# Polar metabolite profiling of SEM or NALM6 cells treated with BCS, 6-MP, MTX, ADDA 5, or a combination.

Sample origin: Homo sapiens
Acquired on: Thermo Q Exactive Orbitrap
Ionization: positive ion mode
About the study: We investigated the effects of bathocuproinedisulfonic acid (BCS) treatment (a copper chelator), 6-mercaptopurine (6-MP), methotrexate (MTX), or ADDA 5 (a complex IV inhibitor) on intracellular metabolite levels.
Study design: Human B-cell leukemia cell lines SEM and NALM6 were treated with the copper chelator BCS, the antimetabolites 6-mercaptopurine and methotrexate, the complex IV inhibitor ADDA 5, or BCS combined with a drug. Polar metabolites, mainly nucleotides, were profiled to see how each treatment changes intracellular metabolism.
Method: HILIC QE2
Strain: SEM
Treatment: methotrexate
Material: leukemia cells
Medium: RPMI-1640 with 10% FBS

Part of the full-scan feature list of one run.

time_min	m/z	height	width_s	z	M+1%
0.07	147.092	2.4e5	9	-	-
0.19	119.086	5.7e5	172	-	-
0.19	162.085	1.6e5	14	-	-
0.27	124.083	1.5e6	8	-	-
0.27	130.098	9.8e5	11	-	-
0.27	280.136	9.2e5	8	-	-
0.27	420.331	7.4e5	8	-	-
0.27	102.074	7.1e5	8	-	-
0.27	276.195	5.6e5	9	-	-
0.27	721.506	4.0e5	5	-	-
0.27	98.068	3.5e5	12	-	-
0.27	460.203	3.5e5	6	-	-
0.27	182.112	1.7e5	62	-	-
0.27	94.053	1.5e5	5	-	-
0.27	181.145	1.5e5	18	-	-
0.27	100.059	1.5e5	14	-	-
0.27	187.119	1.2e5	12	-	-
0.29	98.048	8.3e5	11	-	-
0.37	124.077	2.5e5	29	-	-
0.39	180.096	5.4e5	71	-	-
0.47	231.135	5.6e5	9	-	-
0.47	233.151	5.4e5	11	-	-
0.47	210.135	5.0e5	11	-	-
0.47	222.135	4.6e5	9	-	-
0.47	249.146	3.6e5	8	-	-
0.47	247.130	3.2e5	12	-	-
0.47	235.130	3.2e5	8	-	-
0.47	192.088	2.9e5	9	-	-
0.47	272.161	2.7e5	8	-	-
0.47	245.151	2.6e5	11	-	-
0.47	261.145	2.5e5	6	-	-
0.47	235.166	1.9e5	8	-	-
0.47	288.156	1.9e5	8	-	-
0.47	263.161	1.9e5	8	-	-
0.47	274.177	1.9e5	8	-	-
0.47	274.141	1.8e5	8	-	-
0.47	247.166	1.5e5	18	-	-
0.47	276.156	1.5e5	12	-	-
0.47	251.125	1.5e5	24	-	-
0.47	193.002	1.4e5	29	-	-
0.47	151.106	1.4e5	9	-	-
0.47	220.156	1.4e5	26	-	-
0.47	112.076	1.4e5	18	-	-
0.47	241.119	1.3e5	12	-	-
0.49	100.087	1.3e6	6	-	-
0.49	119.082	1.3e6	6	-	-
0.49	76.039	1.3e6	6	-	-
0.49	99.092	9.8e5	6	-	-
0.49	114.103	7.0e5	6	-	-
0.49	191.129	3.3e5	15	-	-
0.49	141.114	3.3e5	6	-	-
0.49	377.166	2.7e5	6	-	-
0.49	251.161	1.8e5	8	-	-
0.49	221.151	1.6e5	8	-	-
0.49	170.129	1.4e5	9	-	-
0.49	140.101	1.3e5	24	-	-
0.49	124.069	1.2e5	59	-	-
0.49	328.109	1.2e5	9	-	-
0.54	237.164	1.2e5	75	-	-
0.64	167.101	1.5e5	96	-	-
0.69	280.136	8.9e5	6	-	-
0.69	296.131	7.4e5	6	-	-
0.69	420.331	7.1e5	6	-	-
0.69	86.084	6.9e5	15	-	-
0.69	75.055	6.2e5	30	-	-
0.69	237.196	3.6e5	6	-	-
0.69	144.175	2.1e5	8	-	-
0.69	192.138	1.8e5	69	-	-
0.69	140.101	1.6e5	30	-	-
0.69	166.061	1.5e5	32	-	-
0.69	212.150	1.4e5	9	-	-
0.72	124.051	9.9e5	20	-	-
0.72	135.081	2.1e5	35	-	-
0.72	94.053	1.3e5	20	-	-
0.74	99.079	1.5e6	23	-	-
0.74	98.048	8.5e5	11	-	-
0.74	149.095	4.3e5	45	-	-
0.74	104.090	1.6e5	24	-	-
0.74	101.107	1.3e5	33	-	-
0.82	127.061	1.5e5	30	-	-
0.84	124.083	1.4e6	35	-	-
0.84	124.094	5.5e5	18	-	-
0.84	133.080	1.8e5	39	-	-
0.84	198.099	1.6e5	23	-	-
0.84	132.077	1.5e5	35	-	-
0.87	288.156	2.0e5	11	-	-
0.87	251.161	1.4e5	17	-	-
0.87	174.077	1.4e5	11	-	-
0.87	113.082	1.3e5	12	-	-
0.87	274.177	1.3e5	12	-	-
0.87	223.130	1.3e5	15	-	-
0.89	179.027	2.5e5	12	-	-
0.89	124.070	1.8e5	11	-	-
0.92	124.072	1.4e5	21	-	-
0.94	109.076	1.1e6	21	-	-
0.94	117.066	1.0e6	18	-	-
0.94	86.084	6.8e5	12	-	-
0.94	99.068	5.9e5	8	-	-
0.94	96.056	5.9e5	20	-	-
0.94	126.094	4.6e5	131	-	-
0.94	90.055	3.9e5	17	-	-
0.94	98.079	1.8e5	8	-	-
0.94	197.140	1.6e5	30	-	-
0.94	158.129	1.5e5	36	-	-
0.94	129.121	1.5e5	18	-	-
0.94	181.145	1.4e5	30	-	-
0.94	399.250	1.3e5	21	-	-
0.94	126.074	1.2e5	26	-	-
0.97	101.067	1.4e5	47	-	-
0.99	290.240	1.3e5	29	-	-
1.02	87.055	1.3e6	30	-	-
1.02	84.044	4.9e5	32	-	-
1.02	111.079	4.3e5	21	-	-
1.02	154.990	3.5e5	11	-	-
1.02	70.065	1.9e5	23	-	-
1.02	209.140	1.7e5	48	-	-
1.02	421.335	1.5e5	50	-	-
1.02	209.013	1.5e5	39	-	-
1.02	235.167	1.4e5	26	-	-
1.02	253.140	1.3e5	30	-	-
1.02	163.112	1.3e5	15	-	-
1.02	329.005	1.3e5	48	-	-
1.04	100.087	1.4e6	12	-	-
1.04	115.087	1.3e6	18	-	-
1.04	99.092	8.5e5	15	-	-
1.04	98.074	7.5e5	14	-	-
1.04	97.063	5.3e5	38	-	-
1.04	96.068	5.1e5	20	-	-
1.04	98.068	3.2e5	18	-	-
1.04	98.076	1.8e5	35	-	-
1.04	114.074	1.3e5	8	-	-
1.15	124.051	1.1e6	18	-	-
1.15	186.087	1.3e5	9	-	-
1.20	120.066	5.1e5	11	-	-
1.20	126.087	2.0e5	72	-	-
1.20	239.149	1.5e5	18	-	-
1.20	234.077	1.4e5	18	-	-
1.20	139.123	1.3e5	54	-	-
1.20	113.082	1.2e5	14	-	-
1.22	99.079	1.4e6	6	-	-
1.22	72.068	7.3e5	6	-	-
1.22	124.124	2.5e5	27	-	-
1.25	76.039	1.1e6	6	-	-
1.25	119.082	9.1e5	6	-	-
1.25	124.078	3.9e5	11	-	-
1.25	124.098	2.8e5	12	-	-
1.25	197.123	1.9e5	17	-	-
1.25	281.140	1.4e5	12	-	-
1.32	189.114	4.8e5	42	-	-
1.32	245.151	3.1e5	17	-	-
1.32	154.134	2.2e5	12	-	-
1.32	288.156	2.1e5	14	-	-
1.32	214.109	1.6e5	20	-	-
1.32	276.156	1.6e5	21	-	-
1.32	290.172	1.4e5	27	-	-
1.32	260.162	1.3e5	20	-	-
1.35	120.044	5.2e5	29	-	-
1.35	86.072	2.0e5	8	-	-
1.35	251.161	2.0e5	14	-	-
1.35	253.141	1.8e5	29	-	-
1.35	158.129	1.5e5	8	-	-
1.35	124.069	1.5e5	21	-	-
1.35	166.061	1.5e5	30	-	-
1.35	286.141	1.2e5	14	-	-
1.37	76.039	1.5e6	9	-	-
1.37	124.082	1.5e6	17	-	-
1.37	119.082	1.3e6	6	-	-
1.37	117.066	1.1e6	9	-	-
1.37	99.092	9.1e5	8	-	-
1.37	98.048	8.0e5	20	-	-
1.37	86.084	6.8e5	14	-	-
1.37	96.056	6.5e5	27	-	-
1.37	99.068	6.0e5	9	-	-
1.37	116.082	5.5e5	9	-	-
1.37	84.044	5.2e5	8	-	-
1.37	154.990	3.4e5	12	-	-
1.37	105.045	2.9e5	51	-	-
1.40	100.087	1.5e6	8	-	-
1.40	98.074	3.6e5	26	-	-
1.40	86.073	2.9e5	6	-	-
1.40	258.146	2.7e5	30	-	-
1.40	207.135	2.4e5	27	-	-
1.40	226.130	2.4e5	48	-	-
1.40	270.146	2.1e5	45	-	-
1.40	223.119	2.0e5	6	-	-
1.40	108.068	1.6e5	66	-	-
1.40	160.072	1.6e5	20	-	-
1.40	126.074	1.5e5	12	-	-
1.40	199.083	1.5e5	11	-	-
1.40	156.991	1.5e5	24	-	-
1.40	198.185	1.5e5	74	-	-
1.40	98.060	1.4e5	23	-	-
1.40	98.096	1.3e5	14	-	-
1.42	124.051	8.4e5	24	-	-
1.42	259.130	2.2e5	35	-	-
1.42	304.151	1.6e5	18	-	-
1.42	146.071	1.4e5	24	-	-
1.42	151.106	1.3e5	14	-	-
1.42	163.133	1.2e5	9	-	-
1.50	135.080	2.1e5	43	-	-
